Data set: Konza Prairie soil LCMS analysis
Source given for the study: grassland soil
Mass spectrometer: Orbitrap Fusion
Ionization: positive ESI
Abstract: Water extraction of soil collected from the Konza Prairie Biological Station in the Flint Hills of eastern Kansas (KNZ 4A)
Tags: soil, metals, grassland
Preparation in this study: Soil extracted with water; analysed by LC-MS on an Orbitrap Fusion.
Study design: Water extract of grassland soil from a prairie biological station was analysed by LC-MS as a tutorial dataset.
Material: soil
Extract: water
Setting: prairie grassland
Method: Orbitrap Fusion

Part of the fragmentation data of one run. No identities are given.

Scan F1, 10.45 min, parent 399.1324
mass/charge  relative abundance
84.0447  11
112.0125  16
112.8750  6
126.0139  83
126.9791  61
129.9720  9
140.9348  8
141.9483  8
154.0407  21
155.0087  25
156.9973  12
157.8183  44
158.9848  33
182.0075  16
182.9778  11
199.9554  94
201.0661  100
218.0958  17
219.0060  20
232.7999  9
236.7395  6
310.6846  6

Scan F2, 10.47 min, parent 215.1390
mass/charge  relative abundance
69.9554  31
71.9639  66
115.9775  100

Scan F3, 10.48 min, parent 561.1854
mass/charge  relative abundance
97.8771  6
125.9789  36
127.0257  34
137.9537  100
138.9786  45
143.9750  25
168.0005  35
169.1561  11
185.9699  31
186.9476  24
203.9874  50
204.9873  24
426.8031  3

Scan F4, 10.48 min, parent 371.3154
mass/charge  relative abundance
70.9370  23
73.0571  23
90.9340  15
101.0543  94
111.0285  93
128.9297  97
130.9386  11
134.0739  12
147.0460  54
157.9441  8
188.8281  10
197.9121  12
210.0910  7
216.9638  8
224.9254  7
231.0806  7
268.8930  21
279.9054  22
281.0648  27
285.0089  100
293.0647  18
323.3165  9

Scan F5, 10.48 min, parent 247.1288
mass/charge  relative abundance
69.9894  10
75.8756  14
84.9379  54
85.9947  74
86.9855  20
102.9223  21
110.0163  25
113.0083  12
114.9970  22
123.9356  11
132.1032  32
140.9816  45
154.9576  11
156.0508  15
158.8683  100
166.0784  25
176.8314  70
186.9337  32
200.9972  32
204.9710  34
214.9017  10
232.9074  15

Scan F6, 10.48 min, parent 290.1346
mass/charge  relative abundance
69.9582  100
71.9102  32
83.9761  12
110.0174  10
118.0149  12
127.0427  84
140.9636  15
144.9530  14
154.9985  34
156.9624  43
167.9405  17
173.0783  29
184.1052  10
185.0711  21
186.0297  11
195.9695  33
203.0070  90
203.9329  17
213.0937  11
214.0451  23
230.0046  13
231.2628  12

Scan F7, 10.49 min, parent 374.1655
mass/charge  relative abundance
60.9520  11
68.9518  7
84.9100  100
86.9235  18
96.9779  47
99.0326  22
108.9212  17
127.0101  64
140.9894  28
143.9665  5
144.9436  90
158.9082  38
161.1221  11
177.1396  9
229.9534  5
239.0453  7
242.1795  11
245.2202  11
268.0197  22
281.9183  6
285.8937  14
356.2469  7

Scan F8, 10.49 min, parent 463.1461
mass/charge  relative abundance
72.9759  7
91.1290  16
148.8663  19
149.9282  12
167.0045  10
222.9921  6
226.1217  6
286.0612  8
286.8518  6
307.9291  5
314.8007  6
326.0482  6
328.8798  5
341.0639  14
342.0029  55
343.9901  7
358.9618  41
359.9211  100
360.9898  8
376.8062  5
386.9014  6
430.1460  7

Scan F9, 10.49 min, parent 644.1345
mass/charge  relative abundance
173.0443  3
211.2099  14
212.9914  5
218.1872  4
224.8230  5
235.1833  5
252.0685  4
264.2781  3
288.9498  84
305.7609  5
306.9940  100
309.0501  5
315.0845  6
321.0976  10
340.9062  11
358.9225  14
376.9688  63
393.2050  6
394.8959  17
395.8789  5
436.1674  3
478.1479  4

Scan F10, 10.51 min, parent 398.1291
mass/charge  relative abundance
84.0047  16
112.0403  8
125.9982  85
129.9136  7
137.8992  14
140.0551  9
140.9173  4
153.9810  26
155.9175  10
157.9228  39
181.9462  16
199.9926  100
218.0168  21

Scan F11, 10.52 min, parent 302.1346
mass/charge  relative abundance
69.9155  100
88.0516  8
124.9873  5
127.0074  32
137.9691  4
141.0664  8
155.0000  8
166.9828  5
184.9843  25
187.0598  45
197.1948  19
212.0181  7
225.1252  3
231.0256  24
245.0104  9
267.0738  9

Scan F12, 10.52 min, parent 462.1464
mass/charge  relative abundance
73.0206  8
90.9242  10
149.0017  23
167.0259  8
225.0754  9
324.8509  6
340.9513  37
342.8448  4
358.8545  100
429.0322  4

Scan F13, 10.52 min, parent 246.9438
mass/charge  relative abundance
68.9704  12
75.9670  16
84.8841  69
85.9939  94
87.0027  14
87.9505  32
102.9142  20
110.0418  16
132.0370  27
132.9872  18
141.0016  26
156.0985  12
158.8049  88
166.0784  16
176.9171  100
186.9394  24
194.9707  16
201.0460  20
204.8959  45
214.8887  26
222.8856  15
232.8219  34

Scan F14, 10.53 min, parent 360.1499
mass/charge  relative abundance
60.8871  21
68.9743  6
72.9643  7
84.9135  100
90.8883  59
96.9449  31
99.0096  6
108.9756  7
114.9682  3
127.0480  43
144.1602  8
144.9645  65
162.0918  3
163.0009  13

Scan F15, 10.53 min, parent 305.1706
mass/charge  relative abundance
59.9877  18
83.9618  7
128.0274  100
142.9552  14
169.9792  8

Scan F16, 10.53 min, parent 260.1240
mass/charge  relative abundance
69.8827  84
71.9582  4
85.0118  3
107.0497  3
113.9370  4
124.9392  8
130.1302  6
134.8385  7
139.0735  7
152.8568  4
156.9750  40
165.0800  5
173.0257  100
179.0799  4
185.0873  5
189.2406  3
195.9813  5
200.0552  12
214.2450  3
216.0759  4
224.9260  3
243.0861  3

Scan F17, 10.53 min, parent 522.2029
mass/charge  relative abundance
69.0396  7
90.9981  9
108.9795  4
126.9822  14
144.9646  45
163.0351  100
214.9770  3
236.2804  4
253.0213  7
264.8998  6
325.8106  6
351.9961  5
361.8255  5
384.7081  4
418.7934  21
427.8110  5
457.5471  5

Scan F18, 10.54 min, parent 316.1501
mass/charge  relative abundance
68.9653  6
69.9067  95
80.8981  4
84.9598  3
109.1291  5
118.9318  3
129.9493  9
136.9154  4
140.9251  43
146.9072  6
148.8328  5
187.0967  7
203.9984  4
225.0491  4
242.1876  8
244.9920  100
256.0363  6
268.0309  5
284.3184  5
298.7414  17

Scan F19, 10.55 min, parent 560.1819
mass/charge  relative abundance
83.9864  4
125.9607  47
137.9353  100
143.9489  16
167.8539  37
185.9321  33
203.9902  51

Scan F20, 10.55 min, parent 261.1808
mass/charge  relative abundance
57.9419  7
69.9751  33
71.0704  3
85.9779  8
86.9418  13
87.9668  23
111.9908  11
114.1510  3
129.9959  100
132.0635  20

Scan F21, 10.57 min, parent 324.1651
mass/charge  relative abundance
59.9672  12
68.9827  11
83.0274  3
84.9125  9
101.9971  6
110.9363  3
128.0653  5
129.0348  10
144.0689  7
146.0563  36
162.1263  18
228.0184  3
280.1941  100
296.1481  4

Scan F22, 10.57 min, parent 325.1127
mass/charge  relative abundance
84.9954  41
98.9561  16
126.9633  22
137.0903  17
147.1194  23
158.8972  100
162.9109  17
176.8927  39
186.9742  29
190.8929  58
204.8821  17
206.8890  19
208.1440  15
216.9022  24
232.8297  30
235.2304  28
247.0029  24
256.0338  24
260.7573  25
262.2950  24
281.1285  57
292.8974  22

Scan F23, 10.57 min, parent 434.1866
mass/charge  relative abundance
84.8770  42
127.0195  13
145.0059  100
162.9327  86
186.1412  11
203.0172  14
215.0551  9
233.1877  9
247.1531  10
265.9459  9
285.8127  13
288.1052  14
302.0153  14
318.0670  9
337.9168  22
342.2168  11
355.1317  15
355.9493  10
358.1245  10
370.1349  7
383.8785  9
417.2880  25

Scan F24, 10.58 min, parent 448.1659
mass/charge  relative abundance
92.9593  100
98.9034  24
140.9403  50
162.9417  12
204.0608  12
208.8008  18
210.8800  12
227.8148  7
243.1054  6
251.0839  15
262.9122  7
280.1047  7
294.8813  9
299.9161  9
300.9143  10
302.0539  7
303.8959  10
319.1948  6
326.9751  13
342.3731  8
344.8918  27
361.7020  7

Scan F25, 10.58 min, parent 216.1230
mass/charge  relative abundance
67.9752  3
69.9846  5
70.9120  4
72.0330  9
72.9252  8
114.0024  100
116.0007  11
116.9649  12

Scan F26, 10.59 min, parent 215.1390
mass/charge  relative abundance
54.9603  7
69.9335  35
71.9611  70
116.0356  100

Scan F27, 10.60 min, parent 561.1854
mass/charge  relative abundance
83.9107  8
126.0365  59
126.9634  26
137.9903  100
138.9985  76
143.8750  16
144.9950  34
167.9833  53
168.9995  8
186.0561  28
187.0775  17
204.2128  56
205.1371  15
252.8422  10
287.7616  18
301.3490  18
339.9333  11
341.0342  8
367.7599  7
375.9820  12
396.1483  12
406.4938  9

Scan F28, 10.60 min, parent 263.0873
mass/charge  relative abundance
83.9849  47
84.8649  10
87.9419  53
101.9354  33
129.9894  90
135.9884  54
138.9635  11
141.0207  10
142.0053  14
148.0148  50
156.9623  10
158.8790  9
159.9250  21
163.9902  14
166.9534  8
181.8990  8
185.0078  99
186.0029  18
202.8629  100
203.9760  11
217.1111  15
220.8796  11

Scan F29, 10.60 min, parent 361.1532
mass/charge  relative abundance
60.9113  32
71.9610  10
73.9046  9
84.9002  100
86.0211  28
90.9100  56
91.9634  24
96.9908  29
97.9749  15
108.9788  13
116.0118  36
116.9304  9
127.0086  54
127.9914  25
130.0509  7
144.9027  49
145.9727  48
147.0173  8
162.9398  20
187.0712  13
270.8183  11
289.1332  9

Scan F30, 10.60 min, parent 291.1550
mass/charge  relative abundance
59.9029  18
85.9471  30
100.9732  5
101.9601  4
118.0288  14
127.9502  22
129.9740  4
140.9632  3
143.0736  6
147.0243  10
170.0464  4
184.9870  4
186.0591  3
188.0333  6
199.0181  3
201.9706  4
206.1497  100
232.0668  3
245.0285  4

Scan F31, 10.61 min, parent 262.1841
mass/charge  relative abundance
57.9795  17
60.0325  12
69.9740  33
83.9415  16
87.0524  42
87.9902  34
89.0072  22
102.0326  33
112.1313  16
130.0386  100
131.0299  96
132.1737  36
133.0267  32
136.0366  45
140.9068  22
164.0430  12
185.0235  49
186.8333  11
187.9637  15
197.9649  12
203.1553  12
227.9816  12

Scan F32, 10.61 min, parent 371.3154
mass/charge  relative abundance
54.9384  9
56.9007  16
70.9990  16
72.9244  17
91.0991  31
100.9536  82
110.9780  96
126.1682  8
128.9246  92
146.9199  71
197.1795  6
206.0845  8
216.9434  15
223.1299  6
226.8109  14
243.1829  8
284.9927  100
294.8542  8
298.9717  7
309.1799  9
310.9328  7
312.1956  8

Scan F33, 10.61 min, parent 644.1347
mass/charge  relative abundance
162.8101  8
245.1408  15
251.9853  9
288.0218  17
289.0613  100
302.2324  15
306.9447  96
320.0975  7
329.9918  14
376.9650  41
384.4745  11
389.1190  16
396.9946  11
434.0036  5
449.2119  17
476.0737  13

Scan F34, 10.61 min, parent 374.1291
mass/charge  relative abundance
84.9326  90
97.1155  64
113.0096  21
115.0244  36
124.9194  28
126.0074  16
126.9952  42
131.0220  15
132.9440  41
140.8933  100
143.0144  35
144.9142  79
158.9590  26
161.0810  14
184.9154  11
189.0166  27
249.2872  11
256.8554  19
261.0320  13
286.1259  16
298.3311  14
312.1706  12

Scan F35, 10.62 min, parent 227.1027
mass/charge  relative abundance
68.9784  12
69.9523  72
82.9181  30
92.9493  16
94.9787  17
95.8986  13
105.0500  11
110.9515  12
116.0095  100
120.9364  12
122.9752  19
125.0343  11
130.8954  24
137.0786  11
147.0448  8
149.0954  15
163.1335  15
164.2111  21
166.9338  15
176.8708  18
181.0086  18
195.1250  16

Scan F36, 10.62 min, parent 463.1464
mass/charge  relative abundance
72.9401  13
91.0357  11
149.0088  13
149.9444  6
168.0084  4
224.8691  12
299.9951  4
325.9525  15
340.9513  34
341.9225  51
343.6825  7
350.9119  3
359.0704  56
359.9230  100
360.8178  4
362.8987  3
365.2776  3
430.0487  3

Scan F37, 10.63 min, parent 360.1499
mass/charge  relative abundance
69.0248  6
84.9540  100
90.9456  61
97.0528  30
98.9361  4
105.0181  4
108.9637  6
126.9645  54
144.0804  9
144.9366  61
162.0599  6
162.8996  15

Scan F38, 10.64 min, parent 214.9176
mass/charge  relative abundance
69.9884  26
71.8797  67
115.9354  100

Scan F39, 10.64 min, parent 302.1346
mass/charge  relative abundance
69.9806  100
87.9941  5
124.9270  7
127.0632  25
141.0559  10
155.0339  4
167.0614  7
185.0478  25
187.0450  49
195.0054  3
196.1094  3
196.9812  20
202.0247  5
212.0093  19
213.0213  5
225.1120  6
229.9899  4
230.9904  26
245.0643  8
267.0103  10

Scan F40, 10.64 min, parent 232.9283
mass/charge  relative abundance
85.0222  20
85.9615  20
97.9818  5
99.0143  6
99.9417  6
109.0276  7
109.9982  10
120.9967  9
128.0119  100
129.0522  26
144.9981  12
147.0299  16
154.9707  16
158.8459  22
170.9980  7
172.8599  86
174.9021  7
187.0006  23
190.9730  26
195.0805  5
204.7999  20
215.2316  8

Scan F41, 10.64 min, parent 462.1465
mass/charge  relative abundance
73.0549  9
91.0597  14
149.0025  18
166.9962  10
225.0856  8
324.9981  8
340.9357  51
342.9152  4
358.8680  100
362.8441  4
428.9671  4

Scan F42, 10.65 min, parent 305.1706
mass/charge  relative abundance
68.9217  5
84.0342  6
85.0221  4
86.9048  5
111.0754  9
112.0199  3
127.0716  9
128.0177  100
129.0856  6
130.0791  4
132.9480  9
143.1565  18
155.0182  5
170.1045  7
170.9372  4
173.1143  5
176.9766  4
185.8349  4
187.0700  5
196.9595  3
240.9537  9
272.9482  5

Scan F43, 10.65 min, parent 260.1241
mass/charge  relative abundance
59.9069  14
70.0010  91
95.0697  4
96.8744  6
101.0783  5
113.0553  8
114.0802  4
125.0907  10
138.9583  5
140.9694  6
153.9939  4
155.0076  6
156.9821  13
161.0817  8
172.1601  4
172.9687  100
184.9531  8
200.2216  5
205.9627  5
214.2047  5
215.0150  4
242.1761  5

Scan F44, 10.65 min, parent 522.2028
mass/charge  relative abundance
80.9300  3
84.9693  26
91.0006  13
108.8505  4
126.8936  22
145.0070  58
149.0127  3
162.9928  100
166.9623  4
242.1627  5
289.1006  8
329.7026  4
332.1446  4
419.0756  10
477.2266  3

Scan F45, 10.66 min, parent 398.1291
mass/charge  relative abundance
83.9361  19
91.8727  10
112.0582  15
126.0422  100
126.8553  11
138.0001  73
139.9848  9
141.0056  27
143.9886  17
157.9875  33
199.9122  83
217.8394  57
232.9890  12
237.1415  12
259.9360  10
265.8469  28
288.9371  15
294.0358  12
294.9037  17
300.0260  11
311.8468  16
315.8503  10

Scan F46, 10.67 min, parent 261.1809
mass/charge  relative abundance
59.8902  8
69.9045  37
84.0011  4
86.0893  13
87.0002  11
87.9389  21
111.9600  11
130.0070  100
132.0244  24
186.9964  4

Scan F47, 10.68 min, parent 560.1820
mass/charge  relative abundance
79.8959  3
84.0217  10
109.0148  5
118.1188  7
126.0185  42
138.0076  100
144.0086  3
167.0681  4
168.0853  31
186.0072  30
204.0169  45
279.9261  4
291.8354  3
302.0620  3
304.8026  4
332.8282  3
356.1115  7
369.8671  4
391.4064  9
392.6690  5
469.8383  7

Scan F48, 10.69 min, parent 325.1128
mass/charge  relative abundance
84.1212  14
102.0702  54
102.9912  14
104.0135  10
110.0380  8
145.0058  19
147.0652  10
158.8924  100
172.9325  9
176.8634  68
186.7876  20
189.8107  9
190.7999  34
214.8351  11
216.9424  27
230.9660  9
235.0918  22
242.7678  9
246.2866  12
259.0086  9
265.2692  19
278.9736  13

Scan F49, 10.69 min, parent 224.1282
mass/charge  relative abundance
78.9843  30
90.9568  7
92.9762  100
95.0104  9
102.9358  4
104.9201  5
119.0846  8
120.9564  51
148.8463  6
149.9289  4
160.0418  3
162.0006  4
165.0505  51

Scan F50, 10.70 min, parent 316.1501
mass/charge  relative abundance
72.9809  3
84.9915  7
91.0142  14
113.0458  4
119.0298  19
127.0462  5
136.9624  6
141.0182  33
147.9418  11
149.9550  3
157.1551  4
168.9606  8
189.0692  3
201.9895  3
227.0869  6
245.0120  100
269.9704  3
284.0085  4
298.7844  9
302.1751  3

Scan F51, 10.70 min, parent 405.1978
mass/charge  relative abundance
83.9754  46
115.9776  14
129.0477  90
130.0277  66
146.9678  100
185.8915  24
194.9822  10
212.9723  42
231.0842  34
240.0104  37
241.0819  40
254.2313  9
257.0546  10
258.0926  42
269.9258  10
276.2559  20
288.0641  11
315.0491  13
346.7979  10
348.9297  14
387.1362  81
388.3809  14

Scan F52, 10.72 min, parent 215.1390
mass/charge  relative abundance
69.9460  33
71.9516  66
115.9920  100

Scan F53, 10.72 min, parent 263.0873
mass/charge  relative abundance
83.9944  43
85.0356  12
87.9345  63
100.0569  15
102.0134  32
129.9370  100
135.9341  66
138.9947  17
140.9128  34
147.9008  63
156.9273  21
158.1724  18
158.9843  17
163.8597  13
176.9175  8
181.9633  10
185.0070  99
186.0252  8
203.0117  52
203.9687  21
204.9066  10
216.9157  20

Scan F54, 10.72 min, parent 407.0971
mass/charge  relative abundance
138.1048  9
144.0387  11
144.9513  20
155.8718  27
169.8849  16
174.1415  10
181.8736  96
193.9868  9
197.0525  14
198.0286  21
199.8261  100
205.0180  14
212.1607  20
218.9692  20
227.9733  33
240.9609  24
241.9454  71
250.9263  9
258.0168  22
259.2579  11
260.0419  10
301.9594  22

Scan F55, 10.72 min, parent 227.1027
mass/charge  relative abundance
68.9186  11
69.9661  51
78.9235  10
81.0555  10
83.1075  8
83.9941  91
84.9272  34
90.9393  6
109.0177  9
111.0282  7
115.9465  100
120.9994  28
130.9569  11
138.9933  5
148.8905  14
158.0225  7
162.8928  7
173.0719  8
177.0871  11
181.0355  20
195.0501  7
209.1126  16

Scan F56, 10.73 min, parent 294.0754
mass/charge  relative abundance
82.1089  3
83.0233  8
99.9877  14
110.9943  42
118.0059  100
137.0850  7
152.0101  49
156.9394  4
169.9876  79
214.1336  51
232.0452  31
249.9221  4

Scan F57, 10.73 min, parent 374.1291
mass/charge  relative abundance
68.9035  7
72.9123  9
84.9690  97
87.0699  11
90.9985  13
96.9814  38
99.0247  29
108.9340  10
115.0181  13
124.9808  7
126.9708  34
133.0340  12
140.9538  100
143.0621  7
144.9529  68
158.8271  39
162.8600  7
245.1488  6
280.1494  31
293.9302  8
297.9862  19
314.1852  11

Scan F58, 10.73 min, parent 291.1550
mass/charge  relative abundance
59.9545  28
79.9375  14
86.0456  52
99.0605  10
127.9359  16
130.1604  18
141.0195  20
145.1187  10
146.0271  10
159.0179  14
160.9998  14
167.9976  11
181.0779  14
185.1960  10
206.1075  100
218.1007  17
226.9840  15
232.2122  14
244.8527  11
257.1021  11
259.3152  17
272.8676  16

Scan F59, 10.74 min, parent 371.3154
mass/charge  relative abundance
73.0049  47
83.1183  8
90.8892  30
101.0512  100
110.9976  75
129.0324  83
146.9901  60
186.9445  15
223.1818  6
224.0937  7
224.9111  6
232.9366  18
249.8040  7
266.0773  13
269.2459  14
281.0859  16
284.9496  79
286.9882  6
288.9114  18
292.9116  22
299.0872  9
339.1970  21

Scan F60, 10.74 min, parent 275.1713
mass/charge  relative abundance
69.9772  4
83.0075  10
100.1043  5
117.0528  4
127.9532  7
128.8465  9
130.0113  16
142.9476  12
146.9945  4
155.0038  5
162.0809  6
212.1447  8
213.0527  4
214.0651  6
231.1529  11
232.1109  12
240.1325  6
240.9975  5
257.0568  10
258.0967  100

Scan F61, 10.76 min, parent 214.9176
mass/charge  relative abundance
54.9174  5
69.9518  27
71.9314  60
116.0059  100

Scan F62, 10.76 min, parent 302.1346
mass/charge  relative abundance
69.9582  100
87.9208  5
124.9074  8
127.0698  14
140.9714  5
166.9507  8
184.9993  30
187.0325  55
196.1552  4
197.0456  18
213.0156  5
225.0485  7
231.1169  26
245.0215  5
267.0726  18

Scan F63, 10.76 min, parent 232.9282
mass/charge  relative abundance
68.8922  15
70.9615  19
84.9163  100
86.1137  60
97.9516  20
99.1230  40
128.0556  25
130.9407  17
141.0360  30
142.1204  23
142.9618  13
158.1535  13
158.8618  66
172.9394  50
173.9690  23
186.9407  59
188.9177  11
190.9821  26
201.0140  18
202.1327  76
205.0037  33
215.0028  26
